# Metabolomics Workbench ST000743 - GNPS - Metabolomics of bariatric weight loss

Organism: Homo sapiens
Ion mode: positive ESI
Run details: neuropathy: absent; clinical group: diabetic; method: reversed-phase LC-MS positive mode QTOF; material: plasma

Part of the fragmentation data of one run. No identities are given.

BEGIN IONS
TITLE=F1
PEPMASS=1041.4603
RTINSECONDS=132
510.353 11
511.362 8
553.255 100
554.271 1
921.617 1
END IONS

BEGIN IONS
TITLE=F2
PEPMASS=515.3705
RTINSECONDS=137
247.167 14
264.236 1
265.179 18
273.184 13
291.191 7
411.165 1
411.186 1
438.407 1
444.390 1
455.185 1
462.391 1
497.373 1
498.421 1
513.731 2
515.374 100
END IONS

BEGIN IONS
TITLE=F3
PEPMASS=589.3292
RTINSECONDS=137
59.062 11
311.259 2
531.275 1
572.441 1
587.560 1
589.330 100
END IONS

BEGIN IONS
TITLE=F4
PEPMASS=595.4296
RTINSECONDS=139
279.232 3
316.205 2
317.113 6
375.363 2
391.355 3
399.325 1
403.360 2
405.374 5
421.375 2
429.372 2
435.345 5
447.380 2
463.377 2
477.390 2
535.190 2
541.462 2
542.462 2
559.476 20
560.479 12
577.483 41
578.486 6
595.434 100
END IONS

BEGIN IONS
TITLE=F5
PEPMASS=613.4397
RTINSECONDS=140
279.232 7
280.237 8
297.243 3
298.246 2
315.256 3
316.260 3
335.127 4
376.361 2
391.360 5
392.364 10
404.364 2
405.371 3
406.381 8
435.348 4
436.352 12
524.456 3
542.466 4
560.476 56
577.480 3
578.488 100
596.500 76
613.440 84
END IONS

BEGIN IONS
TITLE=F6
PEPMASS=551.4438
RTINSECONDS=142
59.062 13
119.086 13
120.088 4
184.071 7
235.142 2
237.154 2
279.233 4
280.125 2
293.247 1
309.140 2
310.143 2
400.222 2
497.432 2
505.453 2
515.451 10
515.497 2
533.382 2
533.441 2
533.459 6
534.253 2
534.295 41
551.444 100
END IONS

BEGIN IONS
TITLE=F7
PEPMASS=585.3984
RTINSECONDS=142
89.060 15
133.086 31
134.090 6
177.111 20
178.115 6
221.138 5
266.169 3
284.173 3
327.202 6
328.213 4
371.229 75
372.230 100
527.381 15
568.452 34
583.649 5
585.398 21
END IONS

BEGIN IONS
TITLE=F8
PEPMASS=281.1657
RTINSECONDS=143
57.070 1
65.037 2
67.062 1
93.036 2
121.029 5
122.033 2
123.034 6
149.023 52
150.026 77
150.811 1
151.027 100
161.034 1
198.123 1
205.085 3
206.088 9
207.092 17
239.146 3
263.232 2
281.164 28
END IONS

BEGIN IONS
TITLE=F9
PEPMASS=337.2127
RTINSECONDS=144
59.063 100
279.083 7
279.099 3
319.260 2
337.216 69
END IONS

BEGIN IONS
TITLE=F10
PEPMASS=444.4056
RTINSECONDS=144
59.063 2
95.090 3
123.115 2
137.128 2
149.133 2
195.136 2
209.164 3
249.262 2
265.218 3
317.282 1
324.214 4
325.211 3
335.297 2
363.357 4
373.356 3
384.234 1
390.123 2
391.357 100
403.216 10
409.362 6
427.375 13
444.411 10
END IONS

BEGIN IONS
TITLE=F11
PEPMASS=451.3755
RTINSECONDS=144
59.064 3
121.104 5
123.119 5
133.093 4
149.136 6
169.099 6
263.277 4
277.217 6
307.261 6
321.210 15
321.277 6
331.255 6
365.242 9
387.375 7
391.360 31
397.353 13
405.366 14
405.388 14
415.362 100
433.367 68
433.403 14
434.160 49
END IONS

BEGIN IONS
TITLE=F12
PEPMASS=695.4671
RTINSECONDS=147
59.063 20
104.107 4
413.255 5
487.299 3
506.289 4
507.354 3
554.340 46
580.541 93
605.167 3
635.230 5
635.268 4
635.398 12
635.423 10
635.463 45
635.528 3
636.490 4
637.431 7
661.216 4
664.261 4
678.390 6
678.496 3
695.466 100
END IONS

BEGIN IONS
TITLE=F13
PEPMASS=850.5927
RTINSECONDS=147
104.107 1
262.087 1
465.243 11
487.285 8
524.375 1
546.356 37
568.333 5
577.490 1
577.545 1
701.418 1
730.401 1
790.439 1
790.537 1
791.420 1
847.862 1
850.591 100
END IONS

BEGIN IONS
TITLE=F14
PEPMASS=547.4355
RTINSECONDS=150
104.109 6
105.111 2
146.983 3
341.306 1
342.308 4
433.328 2
444.261 1
475.394 1
483.424 1
487.278 7
487.305 6
488.286 68
493.410 2
511.409 2
511.426 3
512.406 1
529.425 13
530.425 2
547.429 100
END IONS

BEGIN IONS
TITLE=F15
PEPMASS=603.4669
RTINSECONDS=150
59.063 2
321.211 57
321.261 1
322.258 2
323.261 1
323.292 1
339.217 3
521.232 1
567.396 2
567.500 1
585.475 3
586.409 1
586.458 2
603.472 100
END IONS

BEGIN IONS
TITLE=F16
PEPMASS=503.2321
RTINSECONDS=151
129.006 2
133.100 3
147.019 13
175.008 4
223.192 3
257.194 3
321.033 40
377.092 98
404.330 7
407.320 4
433.138 6
433.157 19
433.178 3
447.163 6
459.148 6
459.372 5
467.370 7
467.396 6
485.343 4
485.391 7
485.412 4
503.237 100
END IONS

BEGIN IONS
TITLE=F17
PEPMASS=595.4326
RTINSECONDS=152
185.118 1
263.239 1
279.231 3
280.239 1
315.258 1
316.203 2
317.118 2
375.368 1
391.354 3
405.378 5
417.329 1
421.364 1
435.347 5
462.396 1
463.382 2
541.463 2
542.461 2
559.477 17
560.479 15
577.481 35
578.487 8
595.437 100
END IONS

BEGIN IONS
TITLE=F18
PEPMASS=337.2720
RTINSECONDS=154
59.063 100
109.102 2
157.106 2
201.052 2
216.947 1
279.097 3
319.277 6
337.271 81
END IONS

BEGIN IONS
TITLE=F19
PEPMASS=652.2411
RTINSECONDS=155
59.062 17
184.070 23
184.081 5
185.074 8
322.232 6
355.253 9
570.220 8
575.471 6
579.225 55
592.401 6
635.267 21
635.303 100
635.386 9
635.410 4
635.436 3
635.484 22
645.326 9
652.236 12
END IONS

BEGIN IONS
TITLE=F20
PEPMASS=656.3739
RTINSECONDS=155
394.092 1
526.185 3
527.187 6
582.246 8
583.250 29
638.309 4
639.314 100
END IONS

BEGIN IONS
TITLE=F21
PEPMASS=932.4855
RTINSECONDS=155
279.163 2
581.245 9
637.308 100
654.335 55
932.489 13
END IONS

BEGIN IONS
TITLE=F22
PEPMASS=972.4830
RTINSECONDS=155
525.182 2
581.242 14
637.308 100
638.304 8
654.333 32
655.339 2
972.483 33
END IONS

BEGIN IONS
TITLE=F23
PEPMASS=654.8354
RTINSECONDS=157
337.024 5
393.087 5
469.118 3
525.181 15
526.184 2
581.245 51
582.248 13
637.306 100
638.311 45
654.835 2
END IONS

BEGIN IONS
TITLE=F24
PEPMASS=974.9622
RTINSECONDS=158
525.175 1
581.243 14
582.243 1
583.260 1
635.282 1
637.305 100
638.313 11
639.311 6
640.319 3
641.310 1
654.328 17
655.338 4
656.346 2
657.182 1
657.345 1
659.290 73
660.289 4
966.448 4
974.964 83
END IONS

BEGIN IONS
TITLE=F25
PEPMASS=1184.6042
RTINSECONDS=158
119.086 2
263.129 1
307.118 2
397.203 5
411.182 3
531.275 100
548.302 13
637.305 9
654.335 4
1184.608 60
END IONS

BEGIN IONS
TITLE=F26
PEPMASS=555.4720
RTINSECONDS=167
59.063 13
327.207 1
419.186 1
420.180 1
421.185 2
484.413 1
537.416 2
538.453 1
553.504 1
555.472 100
END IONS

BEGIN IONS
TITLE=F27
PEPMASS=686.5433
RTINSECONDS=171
133.092 2
149.022 8
205.087 2
279.160 8
391.285 25
408.317 1
431.091 2
479.393 1
491.356 1
601.501 5
623.447 3
628.440 2
633.515 4
650.379 4
651.519 13
651.547 1
669.302 3
669.349 2
669.394 2
669.525 16
669.562 1
686.548 100
END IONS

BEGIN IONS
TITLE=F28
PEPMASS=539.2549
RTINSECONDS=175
107.049 1
131.087 3
144.054 1
145.069 1
159.081 16
175.013 5
184.073 3
223.176 1
224.168 1
231.079 5
253.123 2
406.389 1
468.406 1
479.193 2
483.198 11
486.405 1
503.423 2
504.408 3
521.416 1
521.439 2
522.428 7
539.255 100
END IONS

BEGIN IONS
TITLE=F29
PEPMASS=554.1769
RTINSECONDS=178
73.048 2
133.087 2
207.033 7
223.063 21
267.000 14
281.052 19
297.083 5
327.202 2
341.023 2
355.071 54
371.101 100
419.186 3
420.188 6
445.119 3
519.141 5
537.152 8
537.435 19
554.178 27
END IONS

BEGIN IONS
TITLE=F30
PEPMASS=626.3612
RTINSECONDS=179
59.063 2
88.112 11
167.072 3
279.234 1
295.226 1
348.286 1
433.366 33
505.431 1
545.496 2
563.477 1
566.360 6
573.438 1
573.475 2
591.435 1
591.474 4
591.505 5
608.530 2
609.406 10
609.469 9
609.504 3
609.545 1
626.363 100
END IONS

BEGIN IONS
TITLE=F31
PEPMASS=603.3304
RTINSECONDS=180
59.063 4
229.005 2
321.263 1
323.278 28
435.164 8
435.185 5
543.368 6
545.267 4
559.337 1
567.417 2
567.502 1
585.469 2
585.495 3
585.540 1
603.336 100
END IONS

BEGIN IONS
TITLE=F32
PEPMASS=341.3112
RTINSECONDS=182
59.063 63
85.068 9
91.055 5
152.065 14
153.067 5
171.141 5
181.066 6
182.072 9
214.955 8
228.093 12
229.035 5
240.124 6
245.224 16
263.238 10
265.059 6
281.247 41
299.258 7
301.139 10
323.216 7
323.267 7
324.297 5
341.310 100
END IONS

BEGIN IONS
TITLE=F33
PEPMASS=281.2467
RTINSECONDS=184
65.040 1
81.068 1
94.037 1
95.087 1
107.090 1
121.029 5
122.032 4
123.034 4
147.117 2
149.023 47
150.026 82
151.029 100
151.051 1
169.119 1
205.083 4
206.089 6
207.093 14
239.155 1
263.230 2
263.247 1
281.246 7
END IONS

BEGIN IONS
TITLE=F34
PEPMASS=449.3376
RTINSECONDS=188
59.062 54
104.992 6
117.015 1
147.021 1
243.016 6
307.247 3
315.231 9
367.282 100
371.205 1
389.263 30
403.359 4
407.265 2
408.334 2
413.320 1
414.339 4
414.366 2
417.172 2
431.316 2
431.343 2
431.355 5
431.393 2
432.356 5
END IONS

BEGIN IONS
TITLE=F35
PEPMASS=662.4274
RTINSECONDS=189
161.132 13
261.046 3
263.238 5
301.144 3
318.284 2
329.133 3
347.152 5
377.129 5
378.130 5
403.247 7
421.253 5
601.370 5
602.384 56
609.468 3
621.356 4
624.469 2
627.396 31
627.476 3
627.526 2
645.447 3
645.499 3
662.437 100
END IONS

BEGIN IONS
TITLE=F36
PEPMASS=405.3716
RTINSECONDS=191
59.061 1
67.056 1
81.070 2
95.085 2
109.097 1
123.119 1
137.134 1
151.144 1
307.256 1
323.227 100
324.238 1
327.947 1
335.292 5
341.221 1
341.246 4
345.221 10
345.299 2
363.130 2
364.254 12
405.369 78
END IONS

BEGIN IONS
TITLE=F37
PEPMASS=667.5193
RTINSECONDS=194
309.209 16
323.225 12
365.234 1
382.265 1
383.248 4
607.395 1
607.500 13
649.513 1
667.522 100
END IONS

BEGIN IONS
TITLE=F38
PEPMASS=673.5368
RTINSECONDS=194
315.231 1
317.179 1
328.200 1
329.243 100
367.281 21
389.262 7
591.540 1
613.408 3
613.433 2
613.499 10
631.519 2
637.427 2
673.536 98
END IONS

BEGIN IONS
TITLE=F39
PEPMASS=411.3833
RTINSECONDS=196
59.062 6
123.081 2
132.139 5
150.026 3
245.222 5
263.238 5
281.245 20
299.255 3
301.135 12
327.090 4
329.245 100
351.306 59
361.315 5
369.210 5
379.317 8
393.266 6
393.364 7
393.386 8
394.271 3
394.305 3
394.330 4
411.389 23
END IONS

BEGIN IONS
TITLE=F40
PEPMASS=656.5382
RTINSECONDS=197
59.063 3
89.060 1
133.086 1
313.314 1
357.336 1
415.250 1
583.267 3
596.407 1
598.455 1
615.430 1
621.469 1
639.339 23
639.509 10
656.541 100
END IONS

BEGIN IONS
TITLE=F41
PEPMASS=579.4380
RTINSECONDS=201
300.193 2
300.210 1
301.079 2
301.141 66
403.357 1
405.395 2
525.468 1
543.488 3
561.486 20
579.438 100
END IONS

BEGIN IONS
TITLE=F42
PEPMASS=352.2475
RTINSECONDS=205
59.061 5
67.058 4
74.097 100
149.030 2
279.098 6
335.285 2
335.311 7
352.250 62
END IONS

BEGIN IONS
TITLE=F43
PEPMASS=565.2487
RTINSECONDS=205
159.085 2
223.048 3
223.061 6
271.201 2
279.112 6
285.170 3
359.082 2
377.102 2
397.052 3
447.375 2
453.126 10
453.142 2
505.358 2
509.174 7
509.188 20
524.205 2
529.493 4
530.429 3
547.466 7
547.521 3
548.442 2
565.249 100
END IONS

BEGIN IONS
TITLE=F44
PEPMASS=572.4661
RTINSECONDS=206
277.217 7
279.228 4
331.272 2
371.294 2
409.319 1
411.335 2
414.273 2
445.400 2
471.357 2
477.395 2
485.375 3
491.482 3
501.403 2
501.460 8
519.409 7
519.471 13
537.444 9
537.470 4
537.497 3
555.295 3
555.444 73
572.462 100
END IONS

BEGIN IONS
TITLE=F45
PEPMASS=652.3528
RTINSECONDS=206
88.113 13
177.108 1
261.105 3
262.116 1
475.356 1
581.446 1
592.383 3
592.407 1
592.433 1
594.378 1
599.501 3
635.333 1
635.396 3
635.422 1
652.357 100
END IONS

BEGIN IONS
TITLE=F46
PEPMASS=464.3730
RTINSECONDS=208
73.083 2
74.098 46
102.130 1
121.100 2
147.068 5
149.021 4
165.088 7
171.118 1
341.033 5
391.275 3
404.360 4
429.090 2
429.113 2
429.367 6
431.090 1
446.361 2
446.402 4
447.122 3
447.360 12
464.373 100
END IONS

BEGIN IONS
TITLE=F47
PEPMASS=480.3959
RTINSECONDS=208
59.060 3
72.049 3
88.112 100
89.075 6
89.115 39
90.088 4
90.120 7
167.992 22
223.060 9
239.148 3
417.381 9
439.312 11
445.362 5
445.371 7
462.253 4
462.277 6
462.397 5
463.263 3
463.325 5
463.369 9
463.398 30
463.450 4
END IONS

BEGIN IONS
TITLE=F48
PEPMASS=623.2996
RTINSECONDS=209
59.063 7
233.071 1
413.269 1
540.239 1
563.188 1
563.218 1
563.238 1
563.402 1
565.365 1
587.500 2
588.512 4
605.435 1
605.500 2
606.493 3
606.533 1
606.549 1
621.347 1
623.305 100
END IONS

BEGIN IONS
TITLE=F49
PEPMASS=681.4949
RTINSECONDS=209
59.065 2
265.162 2
509.224 2
577.272 2
608.388 8
621.349 4
621.392 3
621.421 4
621.460 8
623.420 2
637.382 2
643.412 2
643.454 2
645.448 2
645.480 2
645.535 2
664.440 2
664.460 10
664.484 3
672.971 5
673.005 2
681.497 100
END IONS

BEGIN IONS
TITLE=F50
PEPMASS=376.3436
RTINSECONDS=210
57.070 2
81.072 4
88.115 4
89.063 1
95.089 4
98.975 6
111.112 10
133.088 11
183.200 4
183.211 4
256.966 36
267.262 22
297.290 13
315.297 8
316.919 11
335.294 11
341.302 100
359.214 14
359.286 9
359.322 56
359.339 7
376.341 67
END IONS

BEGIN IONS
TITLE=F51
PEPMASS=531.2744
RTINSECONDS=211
117.075 1
119.086 26
133.062 8
135.082 1
151.070 1
157.103 1
235.153 2
243.105 1
253.109 1
263.122 1
307.121 3
397.204 9
411.179 4
411.195 2
417.369 1
495.413 2
496.444 1
513.385 1
513.423 1
514.360 2
529.584 1
531.277 100
END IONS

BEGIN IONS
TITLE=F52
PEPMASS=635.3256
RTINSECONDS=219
59.062 5
163.110 2
219.174 4
271.211 1
279.106 1
279.120 1
305.037 1
335.181 1
355.217 1
361.087 2
411.075 1
417.160 1
467.140 5
523.203 14
579.265 24
599.398 1
618.426 1
618.516 1
633.286 1
635.322 100
END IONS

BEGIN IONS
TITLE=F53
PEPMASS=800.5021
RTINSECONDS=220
59.062 3
104.109 1
113.131 1
149.022 6
150.027 2
167.039 1
184.071 3
391.286 13
392.289 22
393.288 12
409.320 3
414.272 2
698.229 1
738.291 1
740.394 1
740.575 1
756.376 1
765.545 2
782.593 1
783.446 1
783.617 1
800.503 100
END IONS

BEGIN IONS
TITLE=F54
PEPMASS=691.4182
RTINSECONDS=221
301.140 35
413.268 100
691.422 39
END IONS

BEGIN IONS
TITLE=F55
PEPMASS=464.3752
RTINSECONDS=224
74.098 50
88.115 1
98.989 2
149.029 1
165.094 7
171.140 2
181.025 6
223.064 5
223.158 1
341.056 2
411.320 2
423.314 14
423.336 5
429.332 5
429.372 3
446.408 5
447.293 53
447.331 3
447.367 3
447.380 1
464.374 100
END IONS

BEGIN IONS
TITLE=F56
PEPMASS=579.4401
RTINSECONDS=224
279.226 1
300.205 1
301.141 37
302.217 1
321.274 1
401.358 1
407.392 1
415.350 1
419.347 1
419.366 1
449.359 1
523.204 1
525.468 1
543.480 4
544.473 1
561.489 18
562.475 2
562.516 1
579.441 100
END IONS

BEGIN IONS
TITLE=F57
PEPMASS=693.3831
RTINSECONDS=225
59.063 3
301.138 4
302.142 6
303.145 2
303.158 1
413.271 6
414.270 14
415.277 11
633.291 1
634.373 1
681.762 1
691.166 1
693.384 100
END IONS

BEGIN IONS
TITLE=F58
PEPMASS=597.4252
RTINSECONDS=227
219.176 6
263.236 3
280.238 3
281.249 7
301.216 3
317.181 6
317.207 3
319.196 2
319.227 7
406.392 2
420.363 3
468.133 3
516.489 5
524.207 4
526.475 7
534.498 3
544.482 24
561.494 4
562.494 100
579.491 9
580.267 20
580.501 72
END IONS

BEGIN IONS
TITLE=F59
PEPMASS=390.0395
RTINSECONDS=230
88.111 13
129.054 34
149.022 53
150.027 14
167.031 17
227.198 20
242.183 19
263.232 23
279.154 12
281.247 20
297.278 27
311.297 12
348.986 29
349.060 23
349.164 15
355.071 27
355.248 22
355.275 14
355.294 33
373.185 14
373.258 13
373.318 100
END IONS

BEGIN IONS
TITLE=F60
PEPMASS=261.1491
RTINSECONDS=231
59.064 8
88.116 5
95.088 3
98.976 100
99.979 32
140.002 10
141.004 12
158.993 16
159.021 10
159.036 20
159.999 2
160.017 2
160.033 6
201.026 18
201.155 5
226.141 7
244.208 4
261.147 15
END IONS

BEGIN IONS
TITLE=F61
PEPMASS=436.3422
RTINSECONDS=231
57.071 1
59.064 1
71.090 1
88.114 1
149.022 29
157.098 1
167.033 6
217.050 2
229.013 1
249.209 2
261.044 3
279.153 1
279.163 3
321.065 2
377.131 12
391.285 40
401.315 1
418.367 4
418.403 1
419.326 6
419.398 1
436.344 100
END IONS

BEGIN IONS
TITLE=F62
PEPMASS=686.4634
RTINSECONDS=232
113.134 2
149.023 30
167.034 7
205.084 9
261.149 4
279.159 34
391.283 100
408.311 3
597.432 1
END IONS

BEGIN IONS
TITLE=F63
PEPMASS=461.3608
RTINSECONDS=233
71.062 83
73.031 6
81.071 5
89.058 9
133.088 22
177.106 16
231.172 6
303.245 7
318.201 40
371.228 8
401.328 8
415.365 6
417.131 9
417.173 6
417.346 6
419.361 30
443.330 4
443.371 25
444.265 9
444.339 28
452.848 100
459.277 16
END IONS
